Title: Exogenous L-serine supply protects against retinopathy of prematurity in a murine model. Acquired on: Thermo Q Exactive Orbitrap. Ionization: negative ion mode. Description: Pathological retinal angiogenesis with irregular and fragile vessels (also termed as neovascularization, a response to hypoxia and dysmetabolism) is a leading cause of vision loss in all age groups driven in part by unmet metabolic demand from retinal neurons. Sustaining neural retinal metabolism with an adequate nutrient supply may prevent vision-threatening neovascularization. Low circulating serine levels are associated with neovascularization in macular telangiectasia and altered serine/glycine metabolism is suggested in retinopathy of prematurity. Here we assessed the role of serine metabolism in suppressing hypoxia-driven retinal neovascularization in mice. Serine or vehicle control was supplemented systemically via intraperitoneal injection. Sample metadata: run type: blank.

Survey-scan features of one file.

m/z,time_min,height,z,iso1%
165.0179,5.25,9.5e3,-,-
297.2422,5.25,8.8e3,-,-
271.0937,5.25,8.6e3,-,-
313.1741,5.27,1.1e4,-,-
143.0811,5.27,9.5e3,-,-
204.9118,5.27,8.8e3,-,-
255.1581,5.29,6.9e3,-,-
279.1099,5.32,1.1e4,-,-
261.1094,5.32,7.5e3,-,-
132.0827,5.32,7.5e3,-,-
72.9918,5.34,3.0e4,-,-
204.9334,5.34,1.1e4,-,-
223.8712,5.36,3.0e4,-,-
226.0914,5.36,1.4e4,-,-
144.0188,5.36,1.3e4,-,-
284.1253,5.36,1.1e4,-,-
232.1190,5.36,9.4e3,-,-
186.0849,5.36,8.5e3,-,-
906.1248,5.36,7.3e3,-,-
78.3551,5.36,7.2e3,-,-
159.8853,5.38,3.1e4,-,-
100.6823,5.38,1.0e4,-,-
88.4911,5.41,1.1e4,-,-
231.9421,5.43,2.4e4,-,-
183.0298,5.43,1.2e4,-,-
226.0569,5.43,1.1e4,-,-
162.9384,5.45,2.3e4,-,-
222.0619,5.45,1.9e4,-,-
211.9453,5.45,1.7e4,-,-
194.9472,5.45,8.7e3,-,-
119.0390,5.45,7.2e3,-,-
226.5353,5.45,7.1e3,-,-
161.9121,5.48,2.0e4,-,-
276.0992,5.48,1.2e4,-,-
221.9394,5.48,1.1e4,-,-
240.0725,5.48,1.1e4,-,-
252.0725,5.48,9.6e3,-,-
152.9177,5.50,2.8e4,-,-
235.9739,5.50,1.7e4,-,-
129.0542,5.50,1.5e4,-,-
256.0675,5.50,1.3e4,-,-
178.0971,5.50,1.0e4,-,-
225.9252,5.52,3.5e4,-,-
210.9243,5.52,1.8e4,-,-
277.0004,5.52,1.6e4,-,-
240.9008,5.52,1.5e4,-,-
238.0569,5.52,1.2e4,-,-
236.0776,5.52,1.1e4,-,-
316.9198,5.52,1.0e4,-,-
143.0474,5.52,9.5e3,-,-
208.9260,5.54,3.5e4,-,-
135.9881,5.54,3.4e4,-,-
339.9260,5.54,2.3e4,-,-
99.0009,5.54,1.3e4,-,-
78.3867,5.56,1.1e4,-,-
135.9436,5.56,9.7e3,-,-
169.0538,5.59,9.7e3,-,-
91.0122,5.61,1.1e4,-,-
265.1197,5.61,8.8e3,-,-
129.0906,5.61,8.6e3,-,-
278.9987,5.61,6.0e3,-,-
253.0830,5.63,2.3e4,-,-
259.0937,5.63,1.7e4,-,-
69.9185,5.63,1.5e4,-,-
99.0550,5.63,1.5e4,-,-
254.1035,5.63,1.5e4,-,-
281.1144,5.63,1.3e4,-,-
257.9343,5.63,1.3e4,-,-
273.1094,5.63,1.2e4,-,-
254.0781,5.63,9.7e3,-,-
293.0993,5.63,9.3e3,-,-
132.0277,5.63,9.2e3,-,-
146.0476,5.63,9.1e3,-,-
109.0030,5.63,9.1e3,-,-
303.0533,5.63,9.0e3,-,-
231.0875,5.63,7.6e3,-,-
204.9989,5.65,3.3e4,-,-
87.0439,5.65,2.3e4,-,-
265.8868,5.65,2.3e4,-,-
104.0162,5.65,2.0e4,-,-
267.8851,5.65,1.6e4,-,-
151.9830,5.65,1.4e4,-,-
84.7208,5.65,1.4e4,-,-
87.0075,5.65,1.0e4,-,-
629.2588,5.65,1.0e4,-,-
74.0235,5.65,9.6e3,-,-
176.9537,5.65,9.2e3,-,-
299.1476,5.65,8.1e3,-,-
162.0406,5.67,1.2e4,-,-
134.0471,5.67,8.8e3,-,-
202.1084,5.69,1.1e4,-,-
191.0753,5.69,1.0e4,-,-
211.0803,5.69,1.0e4,-,-
185.0647,5.69,9.8e3,-,-
247.0937,5.69,8.4e3,-,-
209.0818,5.69,8.2e3,-,-
209.0566,5.69,7.6e3,-,-
233.9833,5.69,7.1e3,-,-
137.0261,5.72,1.2e4,-,-
93.0195,5.72,1.0e4,-,-
217.1073,5.76,1.0e4,-,-
148.0864,5.76,1.0e4,-,-
146.0474,5.76,7.2e3,-,-
111.0379,5.78,1.0e4,-,-
102.0084,5.78,8.5e3,-,-
108.0270,5.78,6.9e3,-,-
95.0602,5.80,3.2e4,-,-
226.0721,5.80,2.7e4,-,-
167.0559,5.80,2.7e4,-,-
222.0771,5.80,1.8e4,-,-
235.0724,5.80,1.8e4,-,-
84.7208,5.80,1.6e4,-,-
173.0565,5.80,1.5e4,-,-
85.0394,5.80,1.5e4,-,-
163.0689,5.80,1.5e4,-,-
88.4907,5.80,1.4e4,-,-
144.0188,5.80,1.4e4,-,-
126.0658,5.80,1.3e4,-,-
188.0644,5.80,1.2e4,-,-
238.0722,5.80,1.2e4,-,-
143.0811,5.80,1.2e4,-,-
263.1039,5.80,1.2e4,-,-
236.0929,5.80,1.1e4,-,-
189.0403,5.80,1.1e4,-,-
158.0583,5.80,1.1e4,-,-
157.3161,5.80,1.1e4,-,-
184.0694,5.80,1.1e4,-,-
132.0305,5.80,1.1e4,-,-
234.9311,5.80,1.0e4,-,-
120.0315,5.80,8.8e3,-,-
827.9932,5.80,8.0e3,-,-
145.0188,5.80,8.0e3,-,-
150.0487,5.80,7.8e3,-,-
131.0076,5.80,7.4e3,-,-
205.0909,5.80,7.2e3,-,-
197.0566,5.83,2.9e4,-,-
147.0549,5.83,2.7e4,-,-
195.0661,5.83,2.3e4,-,-
176.0926,5.83,2.0e4,-,-
253.1195,5.83,2.0e4,-,-
173.0646,5.83,1.8e4,-,-
241.1194,5.83,1.7e4,-,-
296.1253,5.83,1.6e4,-,-
203.0753,5.83,1.5e4,-,-
254.1146,5.83,1.4e4,-,-
190.0607,5.83,1.4e4,-,-
245.1143,5.83,1.3e4,-,-
175.0974,5.83,1.3e4,-,-
153.0653,5.83,1.2e4,-,-
228.0990,5.83,1.2e4,-,-
69.9181,5.83,1.1e4,-,-
115.5792,5.83,1.0e4,-,-
221.1030,5.83,1.0e4,-,-
265.1195,5.83,9.8e3,-,-
91.0445,5.83,9.1e3,-,-
187.2188,5.83,8.9e3,-,-
279.6720,5.83,8.9e3,-,-
132.0827,5.83,8.8e3,-,-
156.0300,5.83,8.2e3,-,-
126.0545,5.83,7.0e3,-,-
219.0985,5.85,1.1e4,-,-
125.0535,5.85,7.4e3,-,-
109.0505,5.87,1.3e4,-,-
83.0431,5.89,1.3e4,-,-
204.9334,5.89,6.8e3,-,-
201.0960,5.92,8.4e3,-,-
107.0151,5.94,3.5e4,-,-
135.0185,5.94,1.6e4,-,-
153.0290,5.94,1.6e4,-,-
128.0337,5.94,1.3e4,-,-
96.0190,5.94,1.2e4,-,-
284.1253,5.94,1.0e4,-,-
280.0940,5.94,1.0e4,-,-
178.0970,5.94,9.0e3,-,-
101.0343,5.94,8.7e3,-,-
906.1288,5.94,8.4e3,-,-
206.1032,5.94,7.8e3,-,-
242.1146,5.94,7.0e3,-,-
305.1255,5.94,6.8e3,-,-
299.1476,5.94,6.4e3,-,-
131.0621,5.94,6.4e3,-,-
109.0029,5.96,9.8e3,-,-
135.0297,6.00,3.6e4,-,-
183.0297,6.03,8.5e3,-,-
239.0674,6.05,1.1e4,-,-
129.0906,6.05,8.5e3,-,-
108.0463,6.05,7.2e3,-,-
183.0102,6.05,6.9e3,-,-
166.0970,6.05,6.5e3,-,-
115.0387,6.07,3.6e4,-,-
258.9198,6.07,1.3e4,-,-
138.0374,6.07,9.5e3,-,-
174.0851,6.07,9.0e3,-,-
112.9841,6.07,8.4e3,-,-
119.0391,6.07,8.1e3,-,-
236.0927,6.07,8.1e3,-,-
174.9606,6.09,8.2e3,-,-
173.0076,6.12,2.3e4,-,-
157.0584,6.16,1.1e4,-,-
83.0375,6.16,9.6e3,-,-
100.6826,6.16,9.2e3,-,-
163.0497,6.16,7.9e3,-,-
279.6753,6.16,6.4e3,-,-
121.0279,6.18,1.5e4,-,-
84.7212,6.18,1.2e4,-,-
153.0291,6.18,9.6e3,-,-
828.0064,6.18,9.2e3,-,-
254.9053,6.18,8.7e3,-,-
192.9018,6.18,7.8e3,-,-
226.5349,6.18,6.9e3,-,-
211.0804,6.18,6.5e3,-,-
88.4915,6.18,6.4e3,-,-
135.0185,6.20,1.3e4,-,-
258.0982,6.20,9.4e3,-,-
575.0028,6.20,9.2e3,-,-
91.0446,6.20,6.7e3,-,-
247.0936,6.20,6.6e3,-,-
221.9388,6.22,1.2e4,-,-
327.1895,6.22,1.0e4,-,-
82.0479,6.22,9.9e3,-,-
107.0599,6.22,9.6e3,-,-
232.1190,6.22,8.8e3,-,-
462.3166,6.22,8.5e3,-,-
153.0766,6.22,8.2e3,-,-
233.9833,6.22,7.6e3,-,-
128.0338,6.22,7.2e3,-,-
125.0535,6.22,7.1e3,-,-
187.2186,6.22,6.8e3,-,-
106.0990,6.22,6.8e3,-,-
256.1189,6.25,7.8e3,-,-
132.0827,6.25,7.0e3,-,-
86.0315,6.25,6.7e3,-,-
255.3059,6.25,6.0e3,-,-
191.0752,6.27,1.2e4,-,-
188.0643,6.27,8.1e3,-,-
203.0753,6.27,7.3e3,-,-
156.0300,6.29,9.0e3,-,-
76.9810,6.29,7.9e3,-,-
94.9959,6.31,2.3e4,-,-
174.9607,6.31,1.0e4,-,-
294.8868,6.33,7.1e3,-,-
279.1099,6.36,8.0e3,-,-
271.1300,6.36,7.1e3,-,-
134.0468,6.38,9.3e3,-,-
105.0318,6.38,7.8e3,-,-
194.9723,6.38,7.5e3,-,-
265.1467,6.40,1.6e4,-,-
204.0512,6.40,6.5e3,-,-
112.9842,6.40,5.8e3,-,-
94.9628,6.42,1.9e4,-,-
205.0827,6.42,6.7e3,-,-
150.0487,6.42,6.5e3,-,-
97.0030,6.42,5.9e3,-,-
513.1632,6.45,1.6e4,-,-
140.9848,6.45,1.4e4,-,-
78.3860,6.45,1.2e4,-,-
188.0198,6.45,9.7e3,-,-
189.0403,6.45,9.6e3,-,-
906.1295,6.45,8.7e3,-,-
170.0808,6.45,8.5e3,-,-
277.1433,6.45,8.3e3,-,-
279.6727,6.45,7.9e3,-,-
69.9183,6.45,7.7e3,-,-
256.1192,6.45,7.7e3,-,-
233.9833,6.45,7.0e3,-,-
323.1673,6.45,6.7e3,-,-
78.3550,6.45,5.8e3,-,-
335.9007,6.45,5.8e3,-,-
238.0721,6.47,8.5e3,-,-
139.0134,6.47,8.1e3,-,-
103.0288,6.47,7.6e3,-,-
158.0582,6.47,7.4e3,-,-
93.0193,6.47,7.3e3,-,-
284.1252,6.47,7.1e3,-,-
107.0146,6.49,2.6e4,-,-
94.9622,6.49,2.4e4,-,-
203.0671,6.49,1.1e4,-,-
236.0928,6.49,9.0e3,-,-
173.0565,6.49,8.1e3,-,-
195.9378,6.49,6.2e3,-,-
132.0274,6.49,5.6e3,-,-
189.0879,6.51,2.8e4,-,-
253.1195,6.51,1.4e4,-,-
254.1147,6.51,1.2e4,-,-
195.9043,6.51,1.2e4,-,-
126.0658,6.51,1.0e4,-,-
191.1062,6.51,9.2e3,-,-
69.9184,6.51,8.9e3,-,-
74.0234,6.51,8.0e3,-,-
227.0344,6.51,7.8e3,-,-
265.1194,6.51,7.5e3,-,-
353.2144,6.51,6.7e3,-,-
132.0308,6.51,6.7e3,-,-
188.9378,6.51,6.6e3,-,-
353.9628,6.53,7.6e3,-,-
238.1085,6.53,6.0e3,-,-
84.7201,6.56,1.3e4,-,-
115.0386,6.56,9.6e3,-,-
217.0910,6.56,9.4e3,-,-
311.2943,6.56,9.4e3,-,-
273.1095,6.56,6.6e3,-,-
148.0864,6.56,6.3e3,-,-
139.9974,6.58,1.7e4,-,-
126.0545,6.58,9.7e3,-,-
221.9365,6.58,9.3e3,-,-
130.9297,6.58,7.5e3,-,-
153.0291,6.58,7.4e3,-,-
136.9351,6.58,6.8e3,-,-
827.9986,6.58,6.6e3,-,-
84.7203,6.60,8.8e3,-,-
143.0810,6.60,8.7e3,-,-
188.0199,6.60,8.7e3,-,-
109.0030,6.60,7.1e3,-,-
76.9809,6.60,7.0e3,-,-
136.9899,6.60,6.9e3,-,-
121.9981,6.63,2.7e4,-,-
152.0008,6.63,9.5e3,-,-
293.1782,6.63,7.7e3,-,-
221.1030,6.63,6.5e3,-,-
102.0547,6.63,6.1e3,-,-
73.0282,6.65,2.8e4,-,-
313.1739,6.65,8.3e3,-,-
118.9918,6.65,8.0e3,-,-
107.0600,6.65,7.7e3,-,-
122.9660,6.65,7.1e3,-,-
283.0299,6.67,6.8e3,-,-
499.1481,6.72,1.8e4,-,-
117.9272,6.72,1.1e4,-,-
341.2050,6.72,7.7e3,-,-
462.3113,6.72,7.5e3,-,-
187.2193,6.72,6.2e3,-,-
258.1096,6.72,5.8e3,-,-
134.0455,6.74,3.4e4,-,-
336.8971,6.74,2.1e4,-,-
84.7209,6.74,1.3e4,-,-
293.8899,6.74,1.2e4,-,-
216.9204,6.74,1.0e4,-,-
906.1316,6.74,7.6e3,-,-
95.9844,6.74,7.0e3,-,-
191.1064,6.74,5.8e3,-,-
485.1325,6.76,2.2e4,-,-
238.0721,6.76,9.0e3,-,-
203.0672,6.76,7.9e3,-,-
294.1097,6.76,7.8e3,-,-
294.8871,6.76,7.7e3,-,-
293.1255,6.76,7.0e3,-,-
195.9379,6.76,6.6e3,-,-
283.1301,6.76,6.4e3,-,-
310.0345,6.78,1.4e4,-,-
107.0548,6.81,2.4e4,-,-
168.9791,6.81,6.5e3,-,-
94.9960,6.83,2.3e4,-,-
230.0671,6.83,9.1e3,-,-
119.0390,6.83,7.8e3,-,-
168.0804,6.85,8.2e3,-,-
88.4911,6.87,1.0e4,-,-
86.0316,6.87,9.0e3,-,-
218.9749,6.87,8.8e3,-,-
250.9051,6.87,8.4e3,-,-
207.8284,6.87,5.8e3,-,-
121.0280,6.89,1.7e4,-,-
164.0338,6.89,9.1e3,-,-
71.0125,6.89,7.9e3,-,-
283.0299,6.89,6.6e3,-,-
141.0191,6.92,1.6e4,-,-
256.0940,6.92,1.3e4,-,-
178.0800,6.92,1.1e4,-,-
294.9921,6.92,1.0e4,-,-
188.9642,6.92,1.0e4,-,-
235.0724,6.92,8.9e3,-,-
100.6826,6.92,8.0e3,-,-
157.3169,6.92,7.3e3,-,-
254.1148,6.92,7.2e3,-,-
85.0395,6.94,1.0e4,-,-
146.0475,6.94,6.2e3,-,-
94.9628,6.98,2.3e4,-,-
107.0152,6.98,2.1e4,-,-
94.0034,6.98,1.1e4,-,-
183.0298,6.98,9.0e3,-,-
145.0585,6.98,8.5e3,-,-
132.0289,6.98,6.9e3,-,-
165.0654,6.98,6.3e3,-,-
109.0030,6.98,5.7e3,-,-
89.0383,7.01,5.8e3,-,-
244.0827,7.03,9.9e3,-,-
121.0280,7.07,1.7e4,-,-
163.0691,7.07,9.8e3,-,-
323.1673,7.07,8.8e3,-,-
134.0457,7.09,2.3e4,-,-
197.9924,7.09,1.9e4,-,-
207.0107,7.09,1.6e4,-,-
253.1195,7.09,1.2e4,-,-
88.4903,7.09,1.1e4,-,-
299.1475,7.09,1.1e4,-,-
276.0991,7.09,9.8e3,-,-
259.0936,7.09,9.2e3,-,-
216.8288,7.09,8.4e3,-,-
76.9565,7.09,8.3e3,-,-
74.0235,7.09,8.1e3,-,-
304.9266,7.09,7.5e3,-,-
